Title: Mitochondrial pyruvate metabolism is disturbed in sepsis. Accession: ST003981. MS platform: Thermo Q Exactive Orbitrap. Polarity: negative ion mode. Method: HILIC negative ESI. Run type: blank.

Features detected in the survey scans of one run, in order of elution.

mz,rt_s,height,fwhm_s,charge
393.292,1879,6.3e5,6,1
363.276,1879,5.6e5,16,-
432.384,1879,4.4e5,31,-
267.243,1879,2.2e6,17,1
346.284,1879,1.1e6,4,-
357.310,1879,3.2e5,24,-
493.364,1880,1.4e6,13,1
387.321,1881,5.2e6,17,1
327.300,1881,6.1e5,14,-
508.375,1881,3.4e5,64,-
628.363,1881,3.4e5,15,-
468.352,1881,3.2e5,40,-
161.046,1881,9.7e6,5,-
85.030,1881,9.2e5,20,-
381.311,1881,3.3e5,16,-
339.300,1882,2.3e6,14,1
319.274,1882,3.5e5,34,-
337.284,1882,2.3e6,24,-
346.284,1882,1.1e6,4,-
411.322,1882,8.4e5,18,1
341.279,1882,7.9e5,14,-
467.349,1883,1.1e6,52,-
556.434,1883,9.0e5,17,1
331.226,1883,4.1e5,12,-
170.119,1883,3.2e6,19,-
532.389,1883,1.0e6,16,-
611.508,1883,4.8e5,15,-
161.046,1884,1.1e7,3,-
196.170,1884,6.5e5,16,-
394.287,1884,3.3e5,224,-
393.293,1885,6.2e5,8,-
542.453,1885,4.2e5,34,-
402.311,1886,7.6e5,13,-
346.285,1886,1.0e6,7,-
510.427,1886,3.1e5,19,-
408.311,1887,3.8e5,25,-
533.392,1887,3.1e5,16,-
161.046,1887,9.4e6,5,-
338.288,1887,5.3e5,24,-
147.030,1887,4.4e5,25,-
